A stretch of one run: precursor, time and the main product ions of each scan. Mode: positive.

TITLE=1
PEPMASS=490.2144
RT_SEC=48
ion 203.102: 100
ion 217.082: 46
ion 189.086: 29
ion 171.076: 23
ion 129.066: 12
ion 204.104: 11
ion 145.096: 10
ion 153.064: 8
ion 141.100: 7
ion 274.132: 7
ion 245.077: 7
ion 242.118: 5
ion 156.075: 5
ion 166.085: 5
ion 275.137: 5
ion 189.135: 5
ion 84.045: 5
ion 148.083: 5

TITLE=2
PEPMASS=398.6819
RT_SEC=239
ion 326.145: 100
ion 229.155: 42
ion 275.126: 39
ion 317.133: 33
ion 277.121: 31
ion 349.141: 30
ion 285.130: 28
ion 327.150: 25
ion 242.122: 21
ion 327.248: 19
ion 356.148: 19
ion 306.172: 19
ion 116.071: 18
ion 184.111: 18
ion 308.092: 18
ion 86.099: 18
ion 262.121: 18
ion 221.090: 18

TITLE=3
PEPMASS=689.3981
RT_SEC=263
ion 229.153: 100
ion 230.113: 74
ion 437.199: 63
ion 338.142: 61
ion 300.187: 52
ion 625.844: 44
ion 523.306: 42
ion 429.730: 41
ion 455.290: 41
ion 230.144: 39
ion 328.192: 38
ion 76.002: 38
ion 267.048: 38
ion 409.207: 38
ion 231.162: 37
ion 551.307: 37
ion 545.641: 36
ion 550.288: 36

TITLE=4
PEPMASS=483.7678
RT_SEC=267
ion 215.139: 100
ion 374.209: 44
ion 245.166: 38
ion 273.159: 33
ion 360.190: 30
ion 409.207: 29
ion 185.091: 29
ion 169.134: 21
ion 86.093: 21
ion 296.197: 21
ion 361.195: 19
ion 263.140: 18
ion 245.125: 15
ion 395.259: 15
ion 229.137: 14
ion 166.083: 13
ion 120.083: 13
ion 360.236: 12

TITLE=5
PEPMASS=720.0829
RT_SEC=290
ion 473.275: 100
ion 342.181: 33
ion 653.361: 31
ion 474.279: 21
ion 519.296: 17
ion 572.348: 17
ion 638.347: 17
ion 314.184: 17
ion 343.189: 16
ion 453.243: 15
ion 545.790: 15
ion 636.342: 14
ion 296.195: 14
ion 635.343: 14
ion 431.243: 13
ion 654.363: 12
ion 639.354: 12
ion 537.302: 11

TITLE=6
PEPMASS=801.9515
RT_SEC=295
ion 360.190: 100
ion 230.113: 39
ion 361.198: 34
ion 263.140: 21
ion 327.197: 16
ion 387.185: 14
ion 754.467: 14
ion 363.215: 11
ion 338.154: 11
ion 496.322: 11
ion 406.001: 11
ion 426.161: 11
ion 93.897: 10
ion 788.987: 10
ion 226.764: 10
ion 363.180: 10
ion 174.166: 10
ion 245.115: 10

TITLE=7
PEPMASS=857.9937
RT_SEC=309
ion 473.274: 100
ion 474.281: 23
ion 211.107: 21
ion 102.067: 19
ion 285.123: 18
ion 843.093: 16
ion 848.464: 16
ion 649.042: 15
ion 308.155: 15
ion 314.186: 15
ion 365.226: 15
ion 547.286: 14
ion 133.086: 14
ion 698.041: 14
ion 730.888: 13
ion 850.434: 13
ion 460.784: 13
ion 624.394: 13

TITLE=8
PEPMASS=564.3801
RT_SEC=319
ion 564.374: 100
ion 411.016: 34
ion 337.968: 33
ion 175.039: 32
ion 268.978: 30
ion 336.048: 30
ion 284.057: 27
ion 279.094: 26
ion 405.001: 26
ion 233.195: 26
ion 546.269: 25
ion 131.003: 25
ion 254.120: 25
ion 322.018: 25
ion 396.338: 25
ion 562.430: 25
ion 314.063: 24
ion 335.262: 24

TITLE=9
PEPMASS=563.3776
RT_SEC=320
ion 563.378: 100
ion 152.073: 12
ion 115.037: 11
ion 379.925: 10
ion 490.214: 10
ion 421.214: 9
ion 406.450: 9
ion 561.747: 9
ion 293.118: 9
ion 130.999: 9
ion 238.074: 9
ion 295.994: 9
ion 322.204: 9
ion 554.393: 9
ion 138.844: 9
ion 158.066: 9
ion 499.927: 9
ion 120.022: 8

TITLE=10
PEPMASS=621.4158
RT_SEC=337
ion 621.417: 100
ion 116.073: 12
ion 369.072: 11
ion 437.886: 11
ion 480.931: 11
ion 246.174: 10
ion 391.937: 10
ion 438.856: 10
ion 619.361: 10
ion 239.139: 10
ion 377.012: 10
ion 384.733: 10
ion 118.093: 9
ion 262.136: 9
ion 175.043: 9
ion 545.854: 9
ion 507.493: 9
ion 183.009: 9

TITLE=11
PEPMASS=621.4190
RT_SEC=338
ion 621.416: 100
ion 440.166: 13
ion 278.141: 13
ion 389.227: 11
ion 229.003: 11
ion 354.943: 10
ion 308.218: 10
ion 505.329: 10
ion 133.982: 10
ion 153.124: 10
ion 261.117: 10
ion 425.095: 10
ion 558.007: 9
ion 86.097: 9
ion 377.226: 9
ion 548.022: 9
ion 415.968: 9
ion 133.080: 8

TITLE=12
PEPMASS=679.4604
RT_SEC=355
ion 679.459: 100
ion 131.005: 8
ion 374.992: 8
ion 457.074: 8
ion 334.064: 8
ion 217.134: 8
ion 382.813: 8
ion 487.168: 8
ion 176.060: 7
ion 562.250: 7
ion 358.080: 7
ion 457.860: 7
ion 622.021: 7
ion 234.173: 7
ion 516.214: 7
ion 568.987: 7
ion 496.957: 7
ion 153.195: 7

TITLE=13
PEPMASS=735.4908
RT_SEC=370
ion 437.191: 100
ion 438.196: 24
ion 440.203: 12
ion 411.716: 10
ion 137.076: 10
ion 203.020: 10
ion 360.194: 9
ion 444.107: 9
ion 257.120: 8
ion 321.173: 8
ion 352.396: 8
ion 421.948: 8
ion 80.959: 8
ion 176.071: 8
ion 252.200: 8
ion 402.077: 8
ion 449.165: 8
ion 233.175: 8

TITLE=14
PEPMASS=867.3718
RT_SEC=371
ion 453.166: 100
ion 454.169: 35
ion 455.168: 15
ion 456.166: 5
ion 438.187: 3
ion 231.078: 3
ion 215.068: 3
ion 137.062: 3
ion 255.002: 3
ion 459.159: 3
ion 206.060: 3
ion 330.929: 3
ion 453.113: 3
ion 456.921: 3
ion 452.170: 3
ion 176.063: 2
ion 311.265: 2
ion 451.085: 2

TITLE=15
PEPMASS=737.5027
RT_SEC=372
ion 737.502: 100
ion 437.191: 90
ion 438.197: 32
ion 439.199: 11
ion 437.085: 10
ion 294.256: 10
ion 120.081: 9
ion 187.145: 9
ion 323.303: 9
ion 424.288: 9
ion 292.009: 9
ion 437.272: 8
ion 175.136: 8
ion 304.158: 8
ion 589.802: 8
ion 660.212: 8
ion 167.081: 8
ion 438.238: 8

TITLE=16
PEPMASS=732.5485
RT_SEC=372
ion 437.193: 100
ion 438.198: 23
ion 117.090: 22
ion 175.134: 16
ion 612.790: 10
ion 410.452: 9
ion 541.152: 9
ion 642.249: 9
ion 540.403: 9
ion 100.085: 9
ion 191.029: 9
ion 235.096: 9
ion 449.276: 9
ion 582.453: 9
ion 97.063: 8
ion 151.016: 8
ion 415.258: 8
ion 437.248: 8

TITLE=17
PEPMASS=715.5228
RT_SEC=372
ion 299.305: 100
ion 300.308: 44
ion 282.277: 32
ion 117.089: 22
ion 301.308: 15
ion 437.188: 12
ion 283.286: 11
ion 276.966: 9
ion 491.112: 9
ion 234.181: 8
ion 176.063: 8
ion 486.914: 8
ion 299.235: 8
ion 375.906: 8
ion 354.067: 7
ion 299.347: 7
ion 583.116: 7
ion 591.087: 7

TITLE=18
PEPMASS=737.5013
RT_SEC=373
ion 737.504: 100
ion 437.186: 52
ion 117.089: 24
ion 132.896: 19
ion 141.088: 16
ion 381.912: 16
ion 564.218: 16
ion 438.191: 15
ion 651.882: 15
ion 130.999: 14
ion 586.890: 14
ion 561.756: 13
ion 393.971: 13
ion 140.074: 12
ion 322.943: 11
ion 233.170: 11
ion 118.016: 11
ion 241.090: 11

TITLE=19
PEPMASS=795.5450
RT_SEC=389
ion 795.543: 100
ion 104.896: 15
ion 288.933: 14
ion 368.974: 14
ion 212.107: 14
ion 331.107: 14
ion 564.922: 14
ion 115.071: 13
ion 210.057: 13
ion 291.228: 13
ion 585.388: 13
ion 536.155: 12
ion 679.065: 12
ion 551.228: 12
ion 698.509: 11
ion 656.335: 11
ion 682.047: 11
ion 130.160: 11

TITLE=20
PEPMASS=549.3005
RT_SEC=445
ion 379.170: 100
ion 149.022: 17
ion 233.108: 17
ion 380.172: 17
ion 475.210: 17
ion 195.001: 15
ion 104.992: 11
ion 211.141: 10
ion 215.099: 10
ion 247.127: 10
ion 299.093: 9
ion 344.113: 9
ion 262.181: 9
ion 415.967: 8
ion 235.117: 8
ion 381.175: 8
ion 233.027: 8
ion 206.125: 8

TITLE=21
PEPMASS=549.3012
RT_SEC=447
ion 379.170: 100
ion 233.112: 26
ion 104.994: 17
ion 194.998: 14
ion 215.102: 13
ion 348.812: 13
ion 214.095: 12
ion 321.031: 12
ion 160.013: 11
ion 253.138: 11
ion 524.272: 11
ion 380.176: 11
ion 456.237: 11
ion 162.049: 11
ion 219.991: 10
ion 547.347: 10
ion 319.092: 10
ion 326.949: 10

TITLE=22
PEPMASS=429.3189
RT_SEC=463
ion 429.322: 100
ion 300.901: 17
ion 159.087: 15
ion 321.202: 15
ion 324.340: 14
ion 95.085: 13
ion 121.100: 13
ion 208.082: 12
ion 366.283: 12
ion 269.174: 11
ion 109.105: 10
ion 299.258: 10
ion 302.932: 10
ion 427.221: 10
ion 357.220: 9
ion 129.099: 8
ion 359.252: 8
ion 359.221: 7

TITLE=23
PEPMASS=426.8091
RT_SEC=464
ion 301.115: 100
ion 195.123: 65
ion 299.273: 65
ion 225.993: 63
ion 95.085: 62
ion 390.896: 62
ion 369.123: 58
ion 259.027: 57
ion 300.260: 57
ion 85.100: 55
ion 153.129: 54
ion 119.083: 48
ion 206.900: 48
ion 337.990: 48
ion 123.119: 47
ion 218.158: 46
ion 408.336: 46
ion 156.983: 44

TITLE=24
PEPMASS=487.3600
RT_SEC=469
ion 487.363: 100
ion 349.849: 11
ion 335.990: 10
ion 388.157: 10
ion 342.986: 10
ion 158.018: 9
ion 151.128: 9
ion 227.088: 9
ion 297.103: 8
ion 190.047: 8
ion 211.032: 8
ion 361.947: 8
ion 211.954: 8
ion 377.013: 8
ion 267.903: 7
ion 308.867: 7
ion 207.017: 7
ion 323.150: 7

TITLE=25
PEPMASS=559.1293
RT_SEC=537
ion 301.209: 100
ion 302.215: 39
ion 559.125: 16
ion 209.084: 7
ion 133.084: 7
ion 511.370: 7
ion 377.125: 7
ion 489.386: 7
ion 284.804: 7
ion 176.061: 7
ion 355.073: 7
ion 300.301: 6
ion 224.057: 6
ion 300.783: 6
ion 360.062: 6
ion 307.893: 6
ion 413.303: 6
ion 363.177: 6

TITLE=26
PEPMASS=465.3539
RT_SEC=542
ion 465.357: 100
ion 159.119: 14
ion 184.888: 14
ion 237.114: 14
ion 174.975: 14
ion 87.045: 12
ion 179.106: 12
ion 321.133: 12
ion 249.033: 12
ion 155.105: 11
ion 353.277: 11
ion 137.099: 11
ion 190.123: 11
ion 463.338: 11
ion 233.103: 11
ion 275.168: 11
ion 353.223: 11
ion 267.054: 10

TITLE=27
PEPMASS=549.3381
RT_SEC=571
ion 546.379: 100
ion 434.262: 94
ion 183.066: 88
ion 437.237: 84
ion 549.345: 84
ion 106.969: 74
ion 185.081: 74
ion 310.161: 74
ion 109.099: 69
ion 436.520: 68
ion 467.345: 64
ion 332.269: 62
ion 110.087: 61
ion 165.051: 57
ion 378.184: 57
ion 139.080: 55
ion 190.129: 55
ion 342.184: 55

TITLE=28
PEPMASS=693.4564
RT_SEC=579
ion 693.455: 100
ion 437.214: 14
ion 211.095: 14
ion 506.354: 11
ion 691.520: 9
ion 691.449: 8
ion 299.275: 7
ion 505.354: 7
ion 523.465: 6
ion 355.221: 6
ion 532.365: 6
ion 319.129: 5
ion 552.500: 5
ion 609.391: 5
ion 123.120: 4
ion 155.009: 4
ion 233.229: 4
ion 649.384: 4

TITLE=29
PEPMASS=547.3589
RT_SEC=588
ion 157.083: 100
ion 413.266: 64
ion 414.268: 24
ion 301.137: 17
ion 415.259: 13
ion 298.339: 12
ion 158.089: 11
ion 407.813: 8
ion 102.071: 8
ion 331.208: 7
ion 307.112: 7
ion 160.111: 6
ion 197.121: 6
ion 385.470: 6
ion 545.404: 6
ion 230.148: 6
ion 527.398: 5
ion 156.975: 5

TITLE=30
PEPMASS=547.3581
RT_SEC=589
ion 413.264: 100
ion 157.083: 92
ion 301.141: 26
ion 414.266: 24
ion 189.019: 24
ion 158.088: 11
ion 211.045: 11
ion 399.946: 11
ion 417.211: 11
ion 109.101: 10
ion 393.843: 10
ion 171.006: 10
ion 151.149: 9
ion 302.146: 9
ion 361.152: 9
ion 475.271: 9
ion 173.126: 8
ion 418.134: 8

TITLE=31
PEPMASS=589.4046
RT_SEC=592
ion 199.130: 100
ion 413.268: 25
ion 587.550: 14
ion 101.071: 11
ion 176.118: 11
ion 301.136: 11
ion 332.095: 10
ion 414.259: 10
ion 426.189: 10
ion 130.160: 9
ion 325.204: 9
ion 197.079: 9
ion 378.233: 9
ion 544.328: 9
ion 223.079: 8
ion 107.964: 8
ion 200.132: 8
ion 310.178: 8

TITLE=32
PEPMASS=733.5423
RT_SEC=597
ion 733.544: 100
ion 591.523: 15
ion 316.314: 14
ion 195.007: 13
ion 661.468: 13
ion 731.048: 13
ion 373.224: 11
ion 386.806: 11
ion 393.197: 11
ion 132.100: 11
ion 549.646: 11
ion 603.026: 11
ion 504.689: 10
ion 233.176: 10
ion 547.318: 10
ion 592.543: 10
ion 421.271: 10
ion 425.291: 10

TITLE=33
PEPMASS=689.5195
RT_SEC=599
ion 689.516: 100
ion 367.280: 20
ion 551.498: 19
ion 190.901: 19
ion 632.448: 14
ion 184.886: 13
ion 292.219: 12
ion 687.506: 12
ion 208.917: 11
ion 687.437: 11
ion 429.108: 11
ion 150.949: 11
ion 686.440: 10
ion 128.111: 10
ion 115.086: 10
ion 216.066: 10
ion 685.465: 10
ion 97.031: 10

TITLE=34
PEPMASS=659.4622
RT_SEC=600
ion 659.458: 100
ion 599.430: 22
ion 381.276: 19
ion 464.898: 15
ion 657.175: 13
ion 353.215: 13
ion 547.336: 13
ion 567.315: 13
ion 323.958: 13
ion 221.139: 12
ion 418.334: 12
ion 591.507: 12
ion 176.060: 12
ion 491.391: 12
ion 209.190: 12
ion 419.270: 12
ion 657.434: 12
ion 548.340: 11

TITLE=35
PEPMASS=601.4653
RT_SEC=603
ion 601.463: 100
ion 176.069: 17
ion 591.594: 17
ion 352.803: 17
ion 157.080: 15
ion 204.095: 14
ion 141.165: 14
ion 599.365: 13
ion 557.396: 12
ion 195.097: 12
ion 337.204: 12
ion 467.193: 12
ion 497.276: 12
ion 264.168: 11
ion 344.803: 11
ion 246.836: 11
ion 177.114: 11
ion 345.205: 11

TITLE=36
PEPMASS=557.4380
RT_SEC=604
ion 557.439: 100
ion 555.376: 10
ion 554.925: 9
ion 218.093: 9
ion 386.200: 8
ion 143.085: 7
ion 284.811: 7
ion 543.377: 7
ion 554.607: 7
ion 286.007: 7
ion 216.069: 7
ion 284.174: 7
ion 95.085: 7
ion 236.124: 7
ion 127.040: 7
ion 328.197: 7
ion 421.193: 7
ion 538.541: 7

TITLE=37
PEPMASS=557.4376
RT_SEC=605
ion 557.438: 100
ion 457.279: 12
ion 176.995: 10
ion 314.856: 10
ion 130.049: 9
ion 175.033: 9
ion 231.104: 8
ion 472.783: 8
ion 87.044: 8
ion 89.054: 8
ion 554.860: 8
ion 555.871: 8
ion 188.032: 8
ion 297.274: 8
ion 264.200: 7
ion 329.210: 7
ion 527.311: 7
ion 59.978: 7

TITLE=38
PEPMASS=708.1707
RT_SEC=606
ion 708.168: 100
ion 374.102: 22
ion 357.066: 20
ion 87.049: 20
ion 466.849: 18
ion 669.282: 18
ion 664.385: 17
ion 218.927: 16
ion 340.780: 15
ion 188.103: 15
ion 651.535: 14
ion 705.919: 14
ion 229.141: 14
ion 372.107: 14
ion 213.148: 14
ion 448.137: 14
ion 591.366: 14
ion 186.126: 13

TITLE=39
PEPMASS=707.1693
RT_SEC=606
ion 707.164: 100
ion 224.068: 24
ion 372.099: 17
ion 373.110: 17
ion 563.467: 16
ion 431.084: 15
ion 358.070: 15
ion 197.076: 14
ion 538.988: 14
ion 166.128: 13
ion 149.043: 13
ion 304.047: 12
ion 562.608: 12
ion 371.103: 12
ion 223.058: 12
ion 271.013: 12
ion 278.194: 11
ion 343.019: 11

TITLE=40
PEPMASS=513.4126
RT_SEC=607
ion 513.413: 100
ion 83.086: 5
ion 511.407: 5
ion 210.986: 5
ion 271.897: 5
ion 371.157: 5
ion 283.275: 4
ion 135.115: 4
ion 327.816: 4
ion 466.400: 4
ion 176.064: 4
ion 180.151: 4
ion 111.003: 4
ion 124.113: 4
ion 175.039: 4
ion 199.153: 4
ion 354.026: 4
ion 305.220: 4

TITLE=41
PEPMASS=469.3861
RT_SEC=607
ion 469.387: 100
ion 105.071: 7
ion 242.948: 7
ion 173.035: 6
ion 466.533: 5
ion 328.061: 5
ion 382.716: 5
ion 83.087: 5
ion 229.217: 5
ion 121.030: 5
ion 403.394: 5
ion 413.304: 5
ion 465.932: 5
ion 162.908: 5
ion 285.805: 5
ion 380.724: 4
ion 343.129: 4
ion 361.849: 4

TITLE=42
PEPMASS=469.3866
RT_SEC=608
ion 469.387: 100
ion 284.812: 4
ion 87.048: 4
ion 301.240: 3
ion 429.138: 3
ion 95.083: 3
ion 277.254: 3
ion 257.066: 3
ion 135.115: 3
ion 467.276: 3
ion 86.099: 3
ion 242.952: 3
ion 254.247: 3
ion 410.311: 3
ion 419.307: 3
ion 467.788: 3
ion 238.793: 3
ion 162.047: 3

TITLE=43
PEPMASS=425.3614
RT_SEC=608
ion 425.362: 100
ion 357.769: 8
ion 407.256: 7
ion 354.670: 7
ion 172.116: 7
ion 239.149: 7
ion 265.103: 6
ion 386.291: 6
ion 268.314: 6
ion 324.320: 6
ion 383.028: 6
ion 105.073: 6
ion 336.213: 5
ion 308.120: 5
ion 233.156: 5
ion 255.056: 5
ion 301.119: 5
ion 242.280: 4

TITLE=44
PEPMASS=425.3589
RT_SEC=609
ion 425.360: 100
ion 184.892: 9
ion 416.664: 7
ion 324.322: 5
ion 133.084: 5
ion 379.246: 5
ion 175.033: 5
ion 107.964: 5
ion 299.168: 5
ion 295.155: 4
ion 162.044: 4
ion 264.756: 4
ion 137.092: 4
ion 423.276: 4
ion 282.003: 4
ion 423.366: 3
ion 208.084: 3
ion 301.004: 3

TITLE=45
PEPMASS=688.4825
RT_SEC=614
ion 688.478: 100
ion 190.902: 24
ion 685.433: 24
ion 628.451: 23
ion 686.455: 23
ion 283.260: 20
ion 686.463: 19
ion 195.000: 17
ion 253.107: 15
ion 251.092: 15
ion 263.119: 14
ion 629.458: 14
ion 173.064: 14
ion 626.437: 14
ion 325.159: 13
ion 97.024: 13
ion 129.088: 13
ion 269.089: 13

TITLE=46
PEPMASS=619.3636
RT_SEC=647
ion 619.361: 100
ion 616.583: 26
ion 577.333: 17
ion 229.150: 17
ion 515.404: 17
ion 311.292: 16
ion 617.540: 16
ion 136.037: 16
ion 84.081: 16
ion 290.827: 15
ion 120.078: 15
ion 329.147: 15
ion 418.882: 14
ion 483.352: 14
ion 617.417: 14
ion 304.917: 14
ion 559.372: 14
ion 168.901: 14

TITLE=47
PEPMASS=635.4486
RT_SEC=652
ion 635.448: 100
ion 633.436: 38
ion 226.947: 25
ion 632.425: 19
ion 269.228: 16
ion 158.961: 15
ion 175.030: 15
ion 311.316: 15
ion 350.052: 15
ion 523.320: 15
ion 391.381: 15
ion 445.410: 14
ion 187.147: 14
ion 181.956: 14
ion 162.994: 13
ion 352.799: 13
ion 382.143: 13
ion 248.876: 12

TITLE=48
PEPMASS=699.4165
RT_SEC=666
ion 699.415: 100
ion 216.920: 27
ion 175.036: 25
ion 680.656: 18
ion 282.067: 16
ion 697.091: 16
ion 409.759: 15
ion 383.144: 14
ion 206.891: 14
ion 370.939: 14
ion 147.118: 13
ion 176.066: 13
ion 311.086: 13
ion 413.175: 13
ion 512.243: 13
ion 373.732: 13
ion 691.251: 13
ion 139.071: 12

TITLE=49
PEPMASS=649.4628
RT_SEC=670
ion 649.461: 100
ion 647.442: 42
ion 537.344: 32
ion 477.308: 19
ion 201.130: 14
ion 265.271: 13
ion 238.102: 12
ion 244.848: 12
ion 482.223: 12
ion 589.449: 12
ion 423.215: 12
ion 535.342: 12
ion 185.089: 12
ion 329.138: 12
ion 222.982: 11
ion 536.325: 11
ion 213.077: 11
ion 128.954: 11

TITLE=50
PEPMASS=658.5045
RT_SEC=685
ion 658.506: 100
ion 216.924: 26
ion 545.375: 22
ion 656.488: 18
ion 242.302: 14
ion 162.053: 14
ion 546.380: 14
ion 245.133: 13
ion 371.167: 13
ion 242.850: 13
ion 544.391: 13
ion 222.146: 13
ion 117.087: 12
ion 362.933: 12
ion 618.357: 12
ion 226.950: 12
ion 462.076: 12
ion 387.200: 12

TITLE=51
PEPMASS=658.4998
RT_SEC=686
ion 658.498: 100
ion 546.377: 41
ion 656.486: 24
ion 176.073: 24
ion 225.078: 20
ion 656.547: 20
ion 90.978: 16
ion 157.122: 15
ion 184.889: 15
ion 655.266: 15
ion 226.950: 14
ion 547.447: 14
ion 340.967: 13
ion 386.959: 13
ion 384.344: 13
ion 518.403: 12
ion 117.089: 12
ion 329.246: 12

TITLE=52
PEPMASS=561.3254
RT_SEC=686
ion 561.327: 100
ion 559.376: 75
ion 559.521: 46
ion 515.319: 26
ion 451.302: 17
ion 559.589: 15
ion 200.950: 15
ion 256.910: 15
ion 409.188: 15
ion 418.306: 13
ion 463.286: 13
ion 90.980: 13
ion 242.286: 13
ion 218.925: 13
ion 285.819: 13
ion 516.490: 13
ion 213.009: 12
ion 295.136: 12

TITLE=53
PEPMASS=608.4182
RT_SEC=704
ion 608.423: 100
ion 176.061: 22
ion 181.087: 15
ion 200.950: 14
ion 162.049: 13
ion 97.100: 12
ion 291.177: 12
ion 355.329: 12
ion 423.760: 12
ion 132.988: 12
ion 176.026: 12
ion 233.019: 12
ion 605.382: 11
ion 203.125: 11
ion 194.016: 10
ion 605.499: 10
ion 280.267: 10
ion 282.284: 10

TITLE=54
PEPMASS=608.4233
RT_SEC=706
ion 608.424: 100
ion 283.268: 15
ion 385.301: 11
ion 227.206: 9
ion 604.416: 9
ion 307.260: 9
ion 455.106: 8
ion 185.011: 8
ion 423.001: 8
ion 276.940: 8
ion 139.931: 7
ion 268.819: 7
ion 489.420: 7
ion 313.012: 7
ion 373.191: 7
ion 106.967: 7
ion 255.206: 7
ion 203.120: 7

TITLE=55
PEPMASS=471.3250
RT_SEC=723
ion 471.325: 100
ion 176.067: 24
ion 177.069: 18
ion 469.498: 15
ion 397.873: 14
ion 327.095: 13
ion 116.073: 13
ion 128.951: 12
ion 337.104: 12
ion 216.913: 12
ion 107.966: 11
ion 134.016: 11
ion 201.047: 11
ion 469.374: 11
ion 96.919: 11
ion 128.142: 11
ion 139.033: 11
ion 139.134: 11

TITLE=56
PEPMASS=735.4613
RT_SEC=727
ion 735.453: 100
ion 226.947: 38
ion 158.964: 22
ion 733.541: 22
ion 551.114: 18
ion 672.958: 18
ion 216.924: 18
ion 398.126: 18
ion 159.966: 17
ion 654.317: 17
ion 397.131: 17
ion 195.018: 16
ion 210.040: 16
ion 326.318: 16
ion 423.909: 15
ion 298.023: 15
ion 304.010: 15
ion 461.178: 15

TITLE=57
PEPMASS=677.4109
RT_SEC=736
ion 677.414: 100
ion 133.089: 19
ion 244.062: 17
ion 192.041: 16
ion 200.958: 16
ion 298.022: 16
ion 675.463: 14
ion 653.964: 14
ion 398.394: 14
ion 633.417: 14
ion 674.606: 14
ion 176.067: 13
ion 216.923: 13
ion 393.000: 13
ion 621.843: 13
ion 675.478: 13
ion 167.106: 13
ion 224.007: 13

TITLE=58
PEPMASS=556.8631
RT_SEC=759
ion 531.352: 100
ion 216.923: 96
ion 554.398: 91
ion 87.046: 90
ion 554.867: 86
ion 283.264: 85
ion 148.036: 84
ion 228.959: 84
ion 488.311: 81
ion 553.842: 80
ion 554.370: 80
ion 112.059: 77
ion 475.261: 76
ion 226.952: 75
ion 159.966: 73
ion 150.972: 71
ion 210.052: 70
ion 244.830: 70

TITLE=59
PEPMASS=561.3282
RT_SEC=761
ion 561.321: 100
ion 559.383: 51
ion 515.324: 27
ion 559.522: 24
ion 200.959: 16
ion 232.899: 16
ion 548.742: 15
ion 237.110: 15
ion 319.148: 15
ion 319.045: 14
ion 194.095: 14
ion 176.072: 14
ion 100.109: 13
ion 327.242: 13
ion 516.314: 13
ion 282.289: 12
ion 320.242: 12
ion 406.933: 12

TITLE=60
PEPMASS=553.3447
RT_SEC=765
ion 550.632: 100
ion 551.630: 46
ion 226.955: 28
ion 216.922: 19
ion 551.357: 19
ion 220.003: 14
ion 144.987: 13
ion 176.066: 12
ion 139.079: 12
ion 550.711: 12
ion 61.017: 11
ion 158.964: 10
ion 278.105: 10
ion 287.158: 10
ion 89.058: 10
ion 352.069: 10
ion 150.996: 9
ion 497.384: 9

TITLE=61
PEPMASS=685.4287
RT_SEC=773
ion 685.431: 100
ion 683.425: 35
ion 352.969: 18
ion 186.116: 16
ion 364.222: 16
ion 243.938: 15
ion 408.866: 14
ion 219.067: 14
ion 336.876: 13
ion 377.253: 13
ion 175.032: 13
ion 434.342: 13
ion 270.000: 13
ion 619.356: 12
ion 162.050: 12
ion 499.020: 12
ion 107.969: 12
ion 226.945: 12

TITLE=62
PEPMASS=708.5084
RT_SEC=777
ion 607.387: 100
ion 551.324: 100
ion 663.448: 83
ion 552.328: 48
ion 495.262: 42
ion 608.388: 42
ion 664.452: 30
ion 665.441: 22
ion 553.319: 21
ion 552.373: 19
ion 496.259: 18
ion 302.016: 17
ion 609.399: 16
ion 440.200: 15
ion 555.364: 15
ion 365.958: 15
ion 646.984: 15
ion 551.390: 14

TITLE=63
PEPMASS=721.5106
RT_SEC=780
ion 685.439: 100
ion 607.397: 22
ion 495.265: 13
ion 551.335: 11
ion 686.447: 7
ion 663.454: 7
ion 552.331: 6
ion 664.454: 5
ion 176.062: 5
ion 608.442: 4
ion 190.083: 4
ion 703.453: 4
ion 132.098: 3
ion 149.131: 3
ion 195.007: 3
ion 209.125: 3
ion 597.249: 3
ion 643.436: 3

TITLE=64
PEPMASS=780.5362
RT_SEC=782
ion 607.391: 100
ion 663.454: 100
ion 664.458: 60
ion 608.393: 57
ion 551.328: 56
ion 552.338: 18
ion 495.268: 18
ion 118.088: 15
ion 116.074: 11
ion 665.460: 11
ion 777.599: 9
ion 119.092: 9
ion 175.029: 9
ion 539.199: 9
ion 87.881: 8
ion 117.078: 8
ion 313.051: 8
ion 591.534: 8

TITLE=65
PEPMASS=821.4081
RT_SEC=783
ion 685.436: 100
ion 686.438: 67
ion 687.444: 19
ion 156.145: 13
ion 140.161: 11
ion 722.329: 11
ion 156.181: 9
ion 414.873: 9
ion 233.167: 9
ion 284.013: 8
ion 389.285: 8
ion 216.920: 8
ion 163.111: 8
ion 81.034: 8
ion 162.102: 8
ion 163.053: 8
ion 311.012: 8
ion 401.340: 8

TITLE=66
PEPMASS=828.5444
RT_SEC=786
ion 166.098: 100
ion 124.089: 57
ion 163.096: 34
ion 352.899: 27
ion 226.951: 25
ion 420.889: 19
ion 123.081: 13
ion 162.107: 13
ion 527.285: 13
ion 216.925: 13
ion 397.764: 13
ion 162.052: 12
ion 167.115: 12
ion 413.417: 12
ion 286.952: 12
ion 490.945: 12
ion 302.030: 11
ion 352.804: 11

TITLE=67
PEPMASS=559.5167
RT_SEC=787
ion 559.517: 100
ion 226.950: 75
ion 158.963: 35
ion 200.950: 32
ion 408.822: 24
ion 80.949: 23
ion 356.934: 23
ion 90.978: 23
ion 425.145: 22
ion 415.227: 21
ion 288.159: 19
ion 319.220: 19
ion 371.161: 19
ion 512.603: 19
ion 556.444: 19
ion 162.987: 19
ion 218.920: 19
ion 190.933: 18

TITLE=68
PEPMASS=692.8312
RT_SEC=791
ion 226.953: 100
ion 216.922: 72
ion 158.964: 55
ion 663.452: 47
ion 607.384: 41
ion 352.898: 37
ion 336.923: 36
ion 200.946: 30
ion 184.975: 28
ion 218.922: 28
ion 551.319: 27
ion 689.444: 27
ion 354.890: 26
ion 552.319: 24
ion 311.282: 23
ion 255.157: 22
ion 398.914: 22
ion 475.349: 21

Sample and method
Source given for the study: Homo sapiens
Acquired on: maXis
Preparation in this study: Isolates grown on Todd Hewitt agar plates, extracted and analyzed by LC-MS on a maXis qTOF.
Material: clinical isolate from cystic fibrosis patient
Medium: Todd Hewitt agar
Dataset: CF Strains Todd Hewitt Agar
